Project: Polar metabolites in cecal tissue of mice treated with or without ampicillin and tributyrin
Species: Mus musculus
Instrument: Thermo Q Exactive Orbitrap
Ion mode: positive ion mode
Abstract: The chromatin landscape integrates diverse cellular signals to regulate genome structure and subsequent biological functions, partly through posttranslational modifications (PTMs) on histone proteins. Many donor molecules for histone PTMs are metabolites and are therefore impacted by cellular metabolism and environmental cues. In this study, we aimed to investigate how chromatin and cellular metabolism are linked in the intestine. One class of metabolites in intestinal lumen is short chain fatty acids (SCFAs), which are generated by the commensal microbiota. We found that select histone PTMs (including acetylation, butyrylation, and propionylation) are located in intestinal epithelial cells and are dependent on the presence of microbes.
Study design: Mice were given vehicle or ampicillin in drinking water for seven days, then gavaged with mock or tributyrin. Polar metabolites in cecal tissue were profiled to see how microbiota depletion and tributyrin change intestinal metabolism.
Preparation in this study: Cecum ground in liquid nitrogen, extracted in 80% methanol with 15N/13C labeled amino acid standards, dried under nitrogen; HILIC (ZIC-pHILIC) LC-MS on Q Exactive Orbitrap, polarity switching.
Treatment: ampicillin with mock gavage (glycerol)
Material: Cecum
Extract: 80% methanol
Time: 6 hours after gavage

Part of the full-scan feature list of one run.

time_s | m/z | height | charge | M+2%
882 | 689.117 | 9.2e4 | - | -
882 | 668.109 | 7.1e4 | 2 | -
884 | 198.053 | 5.1e5 | - | -
884 | 333.063 | 4.4e5 | 2 | -
884 | 72.981 | 2.8e5 | - | -
884 | 431.119 | 1.2e5 | - | -
884 | 98.060 | 7.0e4 | - | -
884 | 444.083 | 1.1e5 | 2 | -
884 | 439.105 | 8.7e4 | 1 | -
884 | 606.791 | 7.9e4 | - | -
884 | 492.192 | 4.6e4 | 1 | -
886 | 277.103 | 5.8e5 | 1 | -
886 | 218.067 | 1.1e5 | - | -
886 | 194.058 | 1.1e5 | - | -
886 | 241.063 | 9.8e4 | - | -
886 | 108.054 | 7.4e4 | - | -
886 | 215.094 | 6.3e4 | - | -
886 | 391.159 | 5.8e4 | - | -
886 | 260.053 | 4.8e4 | - | -
886 | 154.086 | 4.7e4 | - | -
886 | 126.077 | 4.6e4 | - | -
886 | 563.126 | 1.3e5 | 1 | -
886 | 448.166 | 1.2e5 | 1 | -
886 | 632.216 | 1.1e5 | 1 | 8
886 | 640.202 | 6.2e4 | 1 | -
886 | 452.044 | 4.7e4 | - | -
886 | 571.112 | 4.5e4 | 1 | -
888 | 74.096 | 6.0e5 | - | -
888 | 177.100 | 5.1e5 | - | -
888 | 70.065 | 4.5e5 | - | -
888 | 214.059 | 3.5e5 | 1 | -
888 | 133.097 | 3.0e5 | - | -
888 | 130.097 | 2.6e5 | - | -
888 | 115.086 | 2.4e5 | - | -
888 | 434.187 | 2.2e5 | - | -
888 | 259.092 | 2.2e5 | - | -
888 | 102.091 | 1.8e5 | - | -
888 | 114.055 | 1.7e5 | - | -
888 | 218.150 | 1.4e5 | - | -
888 | 158.092 | 1.1e5 | - | -
